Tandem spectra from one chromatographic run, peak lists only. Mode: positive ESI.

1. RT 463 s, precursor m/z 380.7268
[{89.0591, 100}|{71.0848, 53}|{62.9284, 44}|{81.0691, 43}|{95.0848, 42}|{67.0536, 40}|{69.0696, 38}|{283.2615, 33}|{71.0482, 30}|{70.0647, 29}|{83.0852, 28}|{87.0431, 27}|{133.0837, 25}|{77.0383, 24}|{109.1002, 24}|{85.1002, 23}|{64.9268, 22}|{73.0277, 21}]

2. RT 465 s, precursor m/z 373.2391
[{89.0590, 100}|{71.0852, 45}|{62.9284, 39}|{283.2616, 35}|{81.0688, 32}|{69.0692, 32}|{95.0843, 32}|{67.0536, 30}|{71.0486, 29}|{83.0850, 29}|{85.1005, 26}|{87.0434, 26}|{77.0379, 25}|{109.0999, 25}|{91.0536, 23}|{133.0865, 22}|{70.0647, 22}|{64.9265, 19}]

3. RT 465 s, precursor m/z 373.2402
[{89.0590, 100}|{71.0848, 47}|{62.9284, 39}|{81.0690, 30}|{95.0849, 30}|{67.0534, 28}|{283.2618, 28}|{69.0694, 27}|{83.0849, 26}|{77.0379, 25}|{71.0488, 24}|{133.0853, 24}|{87.0431, 22}|{109.0998, 22}|{64.9266, 20}|{85.1005, 20}|{70.0650, 19}|{79.0535, 18}]

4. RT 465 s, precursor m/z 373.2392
[{89.0586, 100}|{71.0850, 54}|{62.9281, 46}|{67.0536, 41}|{95.0843, 38}|{81.0690, 37}|{283.2618, 36}|{69.0692, 31}|{83.0850, 30}|{133.0853, 28}|{85.1003, 26}|{91.0533, 25}|{73.0272, 25}|{64.9265, 24}|{79.0538, 24}|{71.0484, 24}|{87.0435, 24}|{109.0998, 23}]

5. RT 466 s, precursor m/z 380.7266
[{89.0587, 100}|{95.0847, 45}|{71.0847, 44}|{69.0691, 44}|{62.9285, 40}|{81.0688, 35}|{67.0536, 33}|{283.2619, 32}|{70.0652, 31}|{71.0485, 28}|{85.1007, 28}|{83.0845, 27}|{91.0532, 27}|{133.0861, 25}|{87.0432, 24}|{64.9262, 24}|{109.1003, 24}|{77.0379, 22}]

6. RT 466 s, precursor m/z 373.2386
[{89.0588, 100}|{62.9284, 63}|{71.0850, 54}|{69.0694, 44}|{81.0689, 41}|{67.0534, 40}|{95.0846, 36}|{70.0645, 32}|{283.2623, 31}|{109.1000, 30}|{133.0864, 27}|{73.0279, 26}|{83.0847, 25}|{87.0432, 23}|{71.0484, 23}|{64.9266, 23}|{91.0530, 22}|{77.0379, 22}]

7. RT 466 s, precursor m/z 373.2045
[{89.0507, 100}|{62.9224, 48}|{71.0780, 44}|{95.0756, 43}|{67.0472, 38}|{69.0625, 34}|{283.2350, 33}|{81.0611, 33}|{83.0768, 30}|{70.0584, 28}|{87.0356, 26}|{109.0897, 26}|{85.0921, 25}|{133.0720, 23}|{71.0416, 23}|{91.0449, 21}|{77.0307, 19}|{93.0600, 19}]

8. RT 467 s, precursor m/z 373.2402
[{89.0590, 100}|{62.9284, 48}|{71.0848, 37}|{283.2617, 36}|{67.0536, 35}|{95.0844, 33}|{81.0691, 33}|{69.0690, 30}|{109.1005, 26}|{83.0849, 26}|{87.0431, 23}|{77.0382, 22}|{91.0537, 22}|{70.0644, 22}|{73.0277, 22}|{133.0863, 21}|{93.0692, 20}|{71.0486, 20}]

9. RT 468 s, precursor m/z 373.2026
[{89.0502, 100}|{62.9220, 53}|{71.0781, 51}|{67.0469, 39}|{81.0612, 37}|{69.0626, 35}|{70.0576, 33}|{283.2339, 32}|{95.0751, 31}|{71.0411, 30}|{87.0350, 25}|{109.0889, 25}|{93.0598, 22}|{83.0766, 22}|{77.0298, 21}|{91.0445, 21}|{73.0204, 20}|{133.0723, 19}]

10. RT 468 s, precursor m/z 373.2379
[{89.0590, 100}|{62.9283, 60}|{71.0851, 57}|{67.0532, 38}|{283.2621, 38}|{69.0694, 35}|{95.0844, 34}|{81.0697, 32}|{133.0852, 31}|{87.0432, 31}|{83.0851, 29}|{85.1001, 28}|{70.0644, 28}|{109.0999, 26}|{91.0538, 26}|{71.0488, 25}|{64.9268, 25}|{73.0269, 25}]

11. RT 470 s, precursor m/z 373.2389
[{89.0589, 100}|{71.0849, 59}|{62.9285, 45}|{67.0534, 39}|{81.0698, 36}|{283.2617, 34}|{95.0847, 33}|{69.0694, 31}|{83.0847, 30}|{85.1005, 26}|{109.1001, 24}|{87.0437, 23}|{71.0488, 23}|{64.9265, 22}|{91.0536, 22}|{79.0538, 22}|{73.0277, 21}|{70.0645, 21}]

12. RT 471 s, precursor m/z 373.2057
[{89.0505, 100}|{62.9222, 53}|{71.0784, 48}|{95.0751, 45}|{69.0625, 39}|{67.0470, 38}|{81.0617, 38}|{109.0896, 33}|{283.2346, 30}|{70.0583, 29}|{83.0770, 26}|{71.0420, 26}|{85.0925, 25}|{87.0350, 24}|{133.0712, 24}|{93.0597, 22}|{311.2631, 20}|{77.0305, 20}]

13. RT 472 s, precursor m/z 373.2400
[{89.0588, 100}|{62.9283, 51}|{71.0848, 45}|{95.0841, 39}|{69.0695, 36}|{67.0537, 30}|{283.2627, 30}|{81.0691, 28}|{70.0646, 27}|{133.0870, 25}|{83.0850, 24}|{109.0999, 23}|{71.0484, 23}|{73.0277, 21}|{64.9264, 21}|{87.0436, 21}|{91.0535, 20}|{85.1001, 18}]

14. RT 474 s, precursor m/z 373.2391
[{89.0588, 100}|{62.9284, 59}|{71.0851, 47}|{95.0843, 44}|{67.0535, 41}|{69.0689, 38}|{81.0691, 38}|{283.2616, 33}|{87.0429, 28}|{77.0373, 28}|{83.0845, 27}|{85.1002, 26}|{133.0860, 26}|{70.0648, 25}|{91.0535, 25}|{60.0440, 23}|{71.0484, 21}|{109.0997, 21}]

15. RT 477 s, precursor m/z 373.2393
[{89.0592, 100}|{62.9283, 56}|{71.0846, 50}|{95.0846, 48}|{81.0691, 40}|{67.0535, 40}|{69.0695, 35}|{87.0434, 35}|{70.0648, 28}|{71.0488, 27}|{283.2613, 27}|{109.0999, 26}|{83.0848, 25}|{64.9261, 25}|{91.0539, 23}|{77.0379, 23}|{73.0279, 22}|{79.0533, 21}]

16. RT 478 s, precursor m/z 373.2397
[{89.0591, 100}|{62.9283, 54}|{71.0848, 47}|{67.0534, 39}|{95.0846, 38}|{69.0689, 37}|{81.0690, 36}|{283.2625, 29}|{83.0846, 28}|{77.0378, 28}|{79.0536, 26}|{64.9264, 23}|{85.1008, 22}|{87.0428, 21}|{73.0272, 21}|{91.0531, 20}|{70.0649, 20}|{109.1007, 19}]

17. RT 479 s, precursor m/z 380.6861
[{89.0499, 100}|{62.9221, 50}|{71.0776, 44}|{69.0626, 37}|{95.0751, 32}|{67.0467, 31}|{81.0612, 31}|{70.0574, 28}|{87.0352, 27}|{109.0892, 27}|{283.2327, 27}|{64.9197, 24}|{77.0298, 23}|{83.0761, 23}|{91.0443, 22}|{71.0416, 21}|{133.0714, 19}|{73.0202, 19}]

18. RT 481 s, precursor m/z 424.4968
[{89.0589, 100}|{62.9282, 53}|{383.1382, 50}|{71.0847, 49}|{69.0688, 44}|{95.0848, 42}|{67.0535, 40}|{81.0694, 38}|{71.0481, 34}|{77.0380, 33}|{283.2610, 32}|{91.0535, 29}|{87.0433, 28}|{64.9267, 24}|{83.0846, 23}|{73.0274, 23}|{133.0848, 23}|{109.0992, 23}]

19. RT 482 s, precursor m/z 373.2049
[{89.0504, 100}|{62.9221, 57}|{71.0780, 57}|{81.0611, 52}|{69.0628, 45}|{67.0471, 43}|{95.0755, 42}|{109.0892, 33}|{77.0305, 31}|{283.2344, 31}|{70.0578, 31}|{91.0445, 31}|{83.0769, 30}|{85.0926, 29}|{73.0386, 27}|{87.0351, 27}|{71.0411, 25}|{64.9196, 24}]

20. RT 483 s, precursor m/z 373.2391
[{89.0589, 100}|{62.9282, 62}|{71.0849, 59}|{95.0845, 46}|{67.0536, 45}|{60.0440, 41}|{69.0695, 39}|{77.0380, 34}|{283.2615, 33}|{83.0847, 32}|{81.0687, 32}|{109.0999, 31}|{70.0643, 29}|{91.0532, 26}|{85.1004, 25}|{133.0842, 24}|{97.1002, 23}|{71.0484, 22}]

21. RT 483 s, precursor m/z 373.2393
[{89.0592, 100}|{60.0440, 54}|{67.0535, 50}|{62.9283, 49}|{71.0850, 45}|{69.0691, 38}|{95.0841, 37}|{81.0689, 35}|{109.0999, 30}|{70.0645, 29}|{83.0846, 28}|{283.2616, 27}|{71.0484, 24}|{64.9270, 24}|{97.1002, 21}|{133.0862, 20}|{91.0535, 19}|{87.0435, 18}]

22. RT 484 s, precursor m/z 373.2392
[{89.0589, 100}|{60.0439, 67}|{62.9284, 52}|{71.0849, 52}|{95.0847, 44}|{67.0533, 44}|{81.0689, 44}|{69.0695, 36}|{283.2619, 32}|{77.0379, 29}|{71.0481, 29}|{73.0281, 26}|{109.0996, 25}|{87.0434, 24}|{83.0850, 23}|{133.0853, 23}|{64.9263, 22}|{91.0534, 21}]

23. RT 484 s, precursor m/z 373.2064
[{89.0511, 100}|{60.0386, 59}|{62.9228, 51}|{71.0783, 42}|{95.0761, 42}|{81.0614, 36}|{67.0475, 35}|{69.0634, 32}|{283.2367, 31}|{83.0774, 30}|{133.0740, 24}|{70.0595, 23}|{77.0314, 23}|{71.0421, 22}|{109.0905, 22}|{87.0351, 21}|{64.9203, 20}|{85.0925, 20}]

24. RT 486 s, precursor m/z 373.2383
[{89.0588, 100}|{69.0693, 48}|{62.9282, 47}|{60.0440, 46}|{81.0691, 46}|{71.0850, 39}|{67.0534, 37}|{95.0846, 35}|{73.0275, 30}|{283.2611, 26}|{70.0644, 25}|{133.0858, 22}|{83.0852, 22}|{77.0375, 22}|{87.0435, 21}|{91.0531, 21}|{109.0999, 21}|{64.9268, 20}]

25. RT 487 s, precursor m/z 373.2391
[{89.0592, 100}|{62.9284, 53}|{71.0848, 52}|{81.0687, 48}|{67.0535, 46}|{95.0843, 41}|{69.0692, 38}|{60.0438, 33}|{83.0848, 31}|{71.0483, 28}|{91.0534, 27}|{283.2616, 26}|{87.0435, 25}|{73.0280, 24}|{109.1009, 24}|{70.0646, 23}|{77.0381, 23}|{64.9266, 22}]

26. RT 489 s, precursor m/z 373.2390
[{89.0589, 100}|{62.9282, 58}|{71.0849, 48}|{67.0534, 41}|{81.0691, 36}|{95.0844, 35}|{69.0691, 34}|{70.0645, 31}|{64.9266, 30}|{77.0376, 30}|{91.0532, 28}|{60.0439, 27}|{83.0844, 25}|{283.2613, 25}|{109.1006, 24}|{87.0432, 22}|{85.1005, 21}|{79.0538, 20}]

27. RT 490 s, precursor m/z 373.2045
[{89.0509, 100}|{71.0786, 50}|{62.9223, 48}|{67.0474, 44}|{81.0613, 43}|{95.0760, 39}|{83.0775, 32}|{69.0632, 31}|{87.0351, 28}|{91.0449, 28}|{77.0309, 28}|{109.0897, 26}|{71.0424, 25}|{97.0915, 24}|{85.0924, 23}|{283.2361, 23}|{64.9210, 22}|{133.0736, 22}]

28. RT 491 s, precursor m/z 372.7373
[{89.0591, 100}|{62.9281, 59}|{71.0849, 59}|{81.0691, 49}|{67.0540, 44}|{69.0691, 42}|{95.0845, 41}|{83.0845, 35}|{70.0647, 35}|{283.2618, 35}|{91.0532, 29}|{64.9264, 29}|{79.0533, 27}|{71.0486, 27}|{77.0380, 26}|{109.0999, 25}|{73.0277, 25}|{87.0436, 24}]

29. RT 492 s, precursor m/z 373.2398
[{89.0590, 100}|{62.9282, 59}|{67.0534, 52}|{71.0846, 49}|{95.0848, 46}|{69.0688, 43}|{70.0647, 34}|{83.0844, 33}|{81.0692, 32}|{283.2616, 30}|{109.0996, 27}|{91.0537, 26}|{77.0383, 26}|{71.0485, 25}|{73.0276, 24}|{87.0434, 24}|{64.9265, 24}|{60.0453, 23}]

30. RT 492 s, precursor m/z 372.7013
[{89.0506, 100}|{62.9225, 50}|{71.0780, 40}|{69.0625, 38}|{95.0753, 34}|{67.0471, 33}|{81.0608, 29}|{133.0730, 25}|{73.0210, 25}|{83.0767, 25}|{71.0416, 25}|{70.0576, 24}|{91.0449, 24}|{79.0458, 23}|{87.0344, 22}|{64.9204, 22}|{109.0897, 21}|{283.2350, 20}]

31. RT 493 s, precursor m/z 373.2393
[{89.0587, 100}|{62.9284, 57}|{71.0851, 51}|{81.0688, 49}|{69.0695, 47}|{67.0535, 43}|{95.0843, 41}|{70.0650, 29}|{109.0997, 28}|{283.2619, 28}|{91.0534, 27}|{71.0481, 26}|{83.0847, 26}|{88.0750, 25}|{85.1004, 24}|{77.0374, 24}|{97.1000, 23}|{87.0431, 23}]

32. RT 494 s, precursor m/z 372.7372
[{89.0591, 100}|{62.9283, 56}|{71.0846, 42}|{67.0536, 39}|{81.0692, 39}|{95.0847, 39}|{69.0692, 33}|{109.0997, 31}|{73.0281, 28}|{87.0436, 28}|{83.0845, 27}|{283.2622, 24}|{77.0380, 23}|{91.0537, 23}|{70.0647, 21}|{64.9264, 21}|{71.0487, 21}|{79.0535, 21}]

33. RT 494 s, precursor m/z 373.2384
[{89.0592, 100}|{62.9282, 69}|{71.0849, 48}|{95.0843, 40}|{81.0686, 40}|{69.0690, 37}|{67.0533, 36}|{83.0847, 28}|{87.0434, 26}|{91.0534, 26}|{109.0998, 25}|{79.0535, 24}|{64.9266, 24}|{77.0382, 23}|{133.0849, 23}|{73.0277, 23}|{283.2621, 22}|{71.0488, 21}]

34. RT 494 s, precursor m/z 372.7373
[{89.0590, 100}|{62.9280, 59}|{69.0692, 44}|{81.0691, 43}|{95.0843, 42}|{71.0848, 42}|{67.0534, 39}|{83.0845, 33}|{109.1001, 32}|{77.0381, 30}|{70.0645, 30}|{283.2622, 29}|{87.0439, 28}|{79.0538, 26}|{133.0853, 26}|{64.9260, 25}|{107.0845, 24}|{60.0441, 23}]

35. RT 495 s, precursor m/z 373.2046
[{89.0507, 100}|{62.9227, 54}|{95.0760, 53}|{71.0782, 48}|{67.0475, 43}|{81.0616, 40}|{69.0629, 40}|{87.0354, 32}|{70.0579, 32}|{83.0769, 30}|{109.0900, 29}|{64.9206, 29}|{71.0415, 28}|{133.0737, 28}|{283.2354, 26}|{79.0463, 25}|{73.0213, 25}|{91.0451, 24}]

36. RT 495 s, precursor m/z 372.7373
[{89.0592, 100}|{62.9281, 58}|{71.0851, 45}|{69.0694, 39}|{67.0535, 37}|{95.0844, 35}|{81.0690, 33}|{83.0843, 30}|{70.0646, 25}|{109.0998, 24}|{79.0539, 22}|{73.0282, 22}|{91.0535, 22}|{77.0379, 21}|{64.9264, 20}|{283.2616, 20}|{97.0999, 20}|{85.1004, 20}]

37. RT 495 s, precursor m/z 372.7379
[{89.0589, 100}|{62.9284, 52}|{71.0846, 45}|{69.0693, 44}|{67.0531, 41}|{81.0689, 40}|{95.0849, 33}|{71.0483, 30}|{109.1001, 28}|{283.2610, 28}|{77.0380, 27}|{70.0645, 26}|{133.0864, 24}|{64.9265, 23}|{83.0848, 22}|{87.0434, 21}|{73.0278, 21}|{91.0530, 19}]

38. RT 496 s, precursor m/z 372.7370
[{89.0590, 100}|{62.9283, 58}|{71.0850, 51}|{95.0844, 46}|{81.0693, 43}|{67.0534, 41}|{69.0694, 39}|{73.0278, 33}|{91.0534, 33}|{85.1007, 29}|{83.0848, 29}|{283.2615, 29}|{71.0484, 27}|{87.0434, 26}|{77.0374, 26}|{70.0646, 26}|{64.9262, 25}|{97.1003, 23}]

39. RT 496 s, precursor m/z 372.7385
[{89.0592, 100}|{62.9284, 56}|{71.0847, 54}|{69.0695, 50}|{81.0694, 49}|{67.0535, 48}|{95.0841, 45}|{83.0845, 33}|{71.0483, 33}|{283.2626, 30}|{77.0381, 27}|{70.0647, 27}|{133.0872, 26}|{109.1001, 26}|{73.0280, 26}|{64.9263, 25}|{87.0428, 25}|{311.2930, 23}]

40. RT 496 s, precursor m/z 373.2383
[{89.0590, 100}|{62.9284, 57}|{71.0847, 51}|{95.0846, 44}|{67.0537, 43}|{69.0691, 40}|{81.0689, 35}|{109.1001, 28}|{64.9266, 28}|{85.1001, 28}|{283.2616, 27}|{83.0846, 26}|{71.0480, 25}|{73.0280, 25}|{79.0537, 25}|{77.0379, 24}|{70.0648, 22}|{87.0432, 22}]

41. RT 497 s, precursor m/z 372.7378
[{89.0588, 100}|{62.9285, 61}|{71.0852, 47}|{81.0686, 44}|{67.0535, 44}|{69.0695, 40}|{95.0846, 34}|{70.0640, 30}|{109.0999, 29}|{83.0847, 29}|{77.0379, 27}|{85.1003, 27}|{73.0282, 26}|{91.0530, 26}|{133.0854, 25}|{283.2614, 23}|{64.9269, 22}|{71.0486, 22}]

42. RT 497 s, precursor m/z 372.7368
[{89.0587, 100}|{62.9284, 60}|{67.0538, 38}|{71.0852, 38}|{81.0691, 34}|{95.0846, 32}|{70.0647, 29}|{69.0693, 28}|{109.0999, 27}|{87.0433, 26}|{79.0534, 25}|{83.0846, 25}|{91.0537, 23}|{283.2617, 23}|{77.0378, 23}|{85.1004, 22}|{73.0281, 22}|{64.9263, 20}]

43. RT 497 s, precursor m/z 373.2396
[{89.0590, 100}|{62.9284, 52}|{81.0691, 47}|{71.0851, 43}|{67.0537, 41}|{95.0846, 39}|{69.0692, 36}|{73.0275, 31}|{77.0379, 29}|{70.0650, 28}|{91.0536, 27}|{83.0848, 24}|{283.2617, 24}|{71.0487, 24}|{109.0998, 23}|{93.0692, 22}|{87.0429, 22}|{64.9262, 21}]

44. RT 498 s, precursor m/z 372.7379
[{89.0591, 100}|{62.9282, 59}|{81.0692, 46}|{71.0850, 46}|{69.0692, 38}|{67.0535, 36}|{283.2621, 33}|{70.0644, 32}|{83.0847, 31}|{95.0845, 30}|{77.0376, 28}|{71.0485, 27}|{91.0540, 26}|{109.0999, 26}|{79.0534, 24}|{64.9265, 23}|{73.0277, 21}|{87.0431, 21}]

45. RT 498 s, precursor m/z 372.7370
[{89.0592, 100}|{62.9285, 57}|{95.0844, 40}|{71.0848, 38}|{69.0692, 37}|{81.0692, 37}|{67.0533, 34}|{109.1001, 29}|{70.0647, 28}|{64.9266, 27}|{283.2613, 25}|{91.0536, 25}|{87.0428, 23}|{71.0485, 22}|{73.0283, 20}|{93.0689, 20}|{311.2929, 19}|{83.0849, 19}]

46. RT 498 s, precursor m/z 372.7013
[{89.0502, 100}|{62.9222, 52}|{95.0748, 49}|{71.0780, 45}|{69.0624, 43}|{67.0469, 41}|{81.0614, 37}|{70.0575, 33}|{83.0762, 33}|{133.0721, 32}|{93.0606, 30}|{64.9200, 28}|{77.0302, 28}|{283.2346, 26}|{85.0917, 26}|{71.0411, 25}|{87.0352, 23}|{73.0200, 22}]

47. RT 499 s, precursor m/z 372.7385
[{89.0592, 100}|{62.9283, 62}|{71.0849, 52}|{69.0691, 46}|{95.0844, 41}|{81.0692, 41}|{67.0536, 40}|{83.0848, 31}|{64.9265, 30}|{73.0278, 27}|{87.0437, 27}|{109.1001, 26}|{311.2937, 25}|{283.2614, 25}|{70.0649, 25}|{133.0847, 23}|{79.0535, 23}|{71.0484, 21}]

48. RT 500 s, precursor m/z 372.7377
[{89.0589, 100}|{62.9284, 70}|{81.0690, 50}|{69.0694, 50}|{71.0850, 45}|{67.0536, 43}|{95.0847, 41}|{70.0649, 31}|{283.2617, 30}|{87.0432, 29}|{77.0380, 26}|{91.0534, 26}|{109.1007, 26}|{79.0538, 25}|{71.0490, 24}|{64.9267, 24}|{133.0855, 24}|{83.0852, 24}]

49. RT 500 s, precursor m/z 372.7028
[{89.0505, 100}|{62.9226, 55}|{67.0471, 50}|{71.0779, 46}|{69.0629, 43}|{95.0753, 40}|{83.0764, 33}|{81.0614, 32}|{85.0926, 29}|{87.0350, 28}|{70.0576, 27}|{283.2347, 27}|{77.0307, 27}|{64.9199, 23}|{133.0720, 23}|{91.0445, 22}|{71.0424, 22}|{109.0903, 20}]

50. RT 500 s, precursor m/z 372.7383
[{89.0589, 100}|{62.9285, 67}|{71.0849, 53}|{81.0692, 45}|{67.0535, 40}|{95.0844, 40}|{70.0644, 36}|{69.0692, 35}|{83.0849, 30}|{283.2618, 30}|{87.0431, 29}|{133.0859, 26}|{64.9267, 25}|{109.0999, 23}|{77.0374, 22}|{91.0538, 22}|{93.0692, 21}|{73.0275, 21}]

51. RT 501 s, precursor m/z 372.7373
[{89.0590, 100}|{62.9283, 57}|{71.0847, 48}|{69.0691, 47}|{81.0691, 44}|{95.0849, 42}|{67.0536, 34}|{70.0648, 32}|{71.0481, 30}|{87.0433, 28}|{283.2622, 27}|{109.1001, 27}|{83.0845, 25}|{91.0535, 24}|{64.9260, 24}|{79.0535, 22}|{88.0749, 21}|{77.0381, 21}]

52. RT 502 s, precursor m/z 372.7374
[{89.0589, 100}|{62.9282, 67}|{71.0844, 49}|{67.0535, 48}|{81.0697, 44}|{95.0845, 42}|{69.0692, 37}|{70.0654, 32}|{73.0277, 32}|{109.1000, 31}|{83.0846, 29}|{64.9263, 27}|{77.0383, 27}|{87.0434, 25}|{91.0539, 24}|{79.0531, 24}|{283.2618, 23}|{85.1008, 22}]

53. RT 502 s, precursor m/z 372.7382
[{89.0589, 100}|{62.9283, 50}|{71.0850, 43}|{69.0690, 39}|{95.0842, 37}|{67.0533, 37}|{81.0692, 36}|{83.0847, 27}|{283.2618, 27}|{87.0430, 27}|{133.0853, 24}|{109.1002, 24}|{70.0651, 22}|{79.0536, 22}|{73.0279, 22}|{85.0999, 21}|{71.0479, 21}|{64.9266, 21}]

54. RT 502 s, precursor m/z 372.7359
[{89.0589, 100}|{62.9284, 51}|{71.0849, 50}|{69.0690, 38}|{67.0535, 37}|{95.0844, 36}|{81.0687, 36}|{109.0999, 27}|{283.2615, 26}|{70.0647, 26}|{73.0278, 26}|{83.0845, 25}|{77.0379, 24}|{311.2919, 23}|{87.0436, 22}|{71.0488, 22}|{91.0535, 20}|{85.1004, 19}]

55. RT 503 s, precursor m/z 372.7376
[{89.0589, 100}|{62.9281, 53}|{67.0533, 49}|{71.0848, 48}|{69.0691, 44}|{81.0690, 41}|{95.0847, 35}|{283.2616, 30}|{87.0427, 29}|{70.0638, 28}|{83.0847, 28}|{91.0544, 27}|{109.1002, 26}|{77.0373, 26}|{71.0483, 25}|{73.0277, 24}|{85.1006, 24}|{133.0850, 23}]

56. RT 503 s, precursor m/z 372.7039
[{89.0507, 100}|{62.9224, 51}|{71.0777, 49}|{95.0755, 41}|{69.0627, 38}|{83.0768, 36}|{81.0616, 34}|{67.0469, 34}|{70.0583, 29}|{77.0305, 29}|{109.0904, 28}|{91.0445, 26}|{283.2351, 26}|{87.0350, 25}|{64.9202, 25}|{85.0926, 23}|{107.0739, 21}|{73.0206, 21}]

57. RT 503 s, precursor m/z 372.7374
[{89.0591, 100}|{62.9285, 55}|{69.0694, 47}|{71.0846, 40}|{67.0537, 38}|{95.0847, 38}|{81.0690, 35}|{83.0846, 30}|{70.0644, 28}|{77.0380, 25}|{64.9263, 24}|{87.0436, 23}|{79.0533, 22}|{311.2924, 22}|{283.2622, 22}|{133.0842, 21}|{73.0279, 21}|{85.1003, 21}]

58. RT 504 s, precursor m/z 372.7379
[{89.0586, 100}|{71.0851, 55}|{62.9284, 54}|{67.0538, 48}|{81.0690, 46}|{95.0843, 39}|{69.0693, 33}|{70.0648, 32}|{283.2620, 32}|{91.0540, 29}|{83.0848, 28}|{71.0491, 27}|{64.9269, 25}|{87.0434, 25}|{77.0378, 24}|{85.1007, 23}|{79.0532, 22}|{109.1005, 22}]

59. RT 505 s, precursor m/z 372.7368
[{89.0591, 100}|{62.9286, 58}|{71.0852, 49}|{95.0847, 46}|{69.0690, 43}|{67.0536, 39}|{81.0690, 38}|{83.0847, 35}|{91.0535, 30}|{87.0436, 27}|{79.0537, 27}|{109.1000, 26}|{77.0377, 25}|{73.0279, 25}|{283.2621, 24}|{71.0485, 24}|{93.0688, 23}|{133.0857, 23}]

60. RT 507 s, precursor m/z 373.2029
[{89.0502, 100}|{62.9221, 57}|{71.0777, 53}|{69.0626, 46}|{95.0753, 45}|{81.0612, 43}|{67.0469, 40}|{83.0768, 34}|{70.0578, 32}|{87.0346, 28}|{77.0304, 28}|{71.0415, 27}|{73.0207, 26}|{283.2344, 25}|{64.9198, 25}|{109.0892, 25}|{79.0460, 24}|{85.0925, 22}]

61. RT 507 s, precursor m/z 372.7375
[{89.0586, 100}|{62.9284, 58}|{71.0846, 57}|{95.0844, 52}|{69.0691, 51}|{67.0535, 48}|{81.0690, 44}|{83.0848, 31}|{70.0642, 29}|{87.0434, 29}|{64.9264, 27}|{85.1005, 26}|{71.0486, 26}|{283.2616, 26}|{91.0535, 25}|{109.1003, 25}|{77.0375, 24}|{79.0527, 23}]

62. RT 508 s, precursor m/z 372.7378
[{89.0591, 100}|{62.9283, 55}|{81.0695, 46}|{71.0845, 44}|{67.0537, 41}|{69.0693, 37}|{95.0851, 34}|{70.0652, 32}|{83.0848, 30}|{283.2622, 28}|{85.1004, 26}|{77.0380, 26}|{91.0536, 23}|{71.0486, 23}|{64.9264, 23}|{87.0433, 23}|{133.0866, 23}|{109.1004, 22}]

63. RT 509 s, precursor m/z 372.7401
[{89.0591, 100}|{62.9281, 59}|{71.0852, 58}|{95.0845, 45}|{81.0691, 43}|{69.0688, 43}|{67.0539, 37}|{70.0645, 34}|{87.0432, 33}|{83.0849, 33}|{283.2610, 31}|{85.1002, 28}|{77.0381, 27}|{71.0480, 27}|{64.9265, 26}|{73.0275, 25}|{109.1004, 24}|{93.0691, 23}]

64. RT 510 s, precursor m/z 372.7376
[{89.0590, 100}|{62.9284, 58}|{67.0536, 52}|{71.0852, 50}|{69.0691, 49}|{81.0692, 39}|{95.0845, 38}|{70.0648, 37}|{283.2615, 36}|{83.0848, 35}|{109.0998, 30}|{87.0434, 29}|{311.2923, 28}|{64.9266, 28}|{77.0381, 27}|{73.0277, 26}|{91.0533, 26}|{85.1006, 24}]

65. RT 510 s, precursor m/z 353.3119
[{89.0504, 100}|{62.9223, 60}|{71.0779, 47}|{81.0609, 46}|{95.0756, 40}|{69.0626, 38}|{67.0470, 35}|{83.0768, 31}|{70.0579, 30}|{283.2353, 29}|{71.0418, 28}|{85.0924, 27}|{77.0305, 27}|{64.9203, 26}|{109.0894, 26}|{91.0450, 25}|{133.0724, 25}|{87.0352, 24}]

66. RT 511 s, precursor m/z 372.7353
[{89.0589, 100}|{62.9283, 57}|{71.0849, 46}|{81.0690, 41}|{67.0538, 40}|{69.0689, 37}|{95.0848, 32}|{83.0848, 31}|{70.0645, 31}|{283.2620, 27}|{77.0380, 25}|{109.0998, 25}|{87.0431, 24}|{79.0532, 24}|{91.0530, 24}|{64.9262, 22}|{97.1000, 21}|{311.2922, 20}]

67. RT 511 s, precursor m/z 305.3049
[{89.0502, 100}|{62.9220, 54}|{71.0779, 50}|{69.0626, 43}|{67.0468, 38}|{81.0610, 38}|{95.0755, 36}|{64.9196, 25}|{283.2333, 25}|{87.0348, 24}|{79.0458, 24}|{91.0448, 23}|{73.0207, 23}|{70.0576, 22}|{77.0302, 22}|{83.0763, 21}|{85.0919, 21}|{133.0718, 20}]

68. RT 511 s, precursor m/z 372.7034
[{89.0505, 100}|{62.9222, 51}|{71.0779, 50}|{81.0617, 43}|{67.0473, 43}|{95.0757, 38}|{69.0624, 35}|{83.0768, 35}|{283.2348, 29}|{73.0209, 28}|{71.0420, 26}|{77.0308, 26}|{87.0356, 24}|{70.0581, 24}|{109.0894, 22}|{85.0924, 22}|{79.0464, 21}|{149.0083, 21}]

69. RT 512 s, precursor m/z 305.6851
[{89.0590, 100}|{62.9283, 52}|{71.0847, 52}|{81.0689, 43}|{95.0849, 42}|{69.0690, 40}|{67.0537, 40}|{87.0432, 35}|{70.0646, 32}|{283.2605, 30}|{149.0219, 28}|{64.9265, 28}|{77.0381, 27}|{83.0849, 27}|{71.0485, 26}|{133.0864, 25}|{93.0695, 25}|{109.1003, 23}]

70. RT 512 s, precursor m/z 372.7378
[{89.0591, 100}|{62.9284, 56}|{71.0852, 55}|{69.0693, 48}|{81.0689, 38}|{67.0534, 37}|{95.0845, 35}|{149.0225, 33}|{85.1005, 29}|{83.0846, 28}|{283.2618, 28}|{64.9263, 28}|{93.0690, 27}|{70.0647, 26}|{91.0535, 25}|{87.0432, 24}|{77.0376, 22}|{73.0279, 21}]

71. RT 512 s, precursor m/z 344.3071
[{89.0500, 100}|{71.0780, 52}|{62.9220, 50}|{69.0625, 42}|{95.0751, 38}|{81.0611, 38}|{67.0466, 31}|{70.0580, 29}|{149.0072, 28}|{83.0763, 28}|{283.2324, 26}|{77.0303, 25}|{85.0918, 25}|{79.0460, 24}|{87.0346, 22}|{64.9197, 22}|{133.0710, 21}|{71.0415, 20}]

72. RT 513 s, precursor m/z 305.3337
[{89.0589, 100}|{71.0849, 54}|{62.9285, 54}|{69.0691, 42}|{95.0846, 42}|{67.0536, 36}|{149.0217, 35}|{81.0690, 33}|{109.1001, 30}|{83.0844, 29}|{70.0645, 28}|{283.2614, 26}|{71.0484, 25}|{133.0852, 24}|{93.0694, 24}|{85.1005, 23}|{79.0534, 23}|{73.0278, 23}]

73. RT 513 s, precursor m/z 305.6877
[{89.0590, 100}|{62.9283, 59}|{71.0849, 53}|{69.0696, 44}|{81.0693, 43}|{67.0538, 42}|{149.0220, 39}|{95.0847, 36}|{283.2622, 33}|{83.0844, 29}|{70.0647, 27}|{87.0431, 27}|{109.1006, 27}|{85.1004, 27}|{79.0536, 25}|{91.0533, 25}|{73.0281, 23}|{133.0855, 23}]

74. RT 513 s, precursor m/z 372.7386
[{89.0588, 100}|{62.9283, 53}|{71.0847, 51}|{149.0221, 46}|{81.0696, 42}|{69.0691, 39}|{67.0536, 38}|{95.0848, 35}|{83.0844, 33}|{70.0648, 31}|{87.0437, 30}|{85.1001, 30}|{283.2614, 29}|{64.9264, 28}|{77.0380, 28}|{109.0999, 27}|{71.0486, 25}|{91.0534, 23}]

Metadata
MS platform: 6540 Q-TOF LC/MS
Study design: Each run is a single purified toxin, so there are no biological comparison groups.
Preparation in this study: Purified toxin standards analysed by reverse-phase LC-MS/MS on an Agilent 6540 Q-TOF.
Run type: standard
Material: azaspiracid AZA-26
Study: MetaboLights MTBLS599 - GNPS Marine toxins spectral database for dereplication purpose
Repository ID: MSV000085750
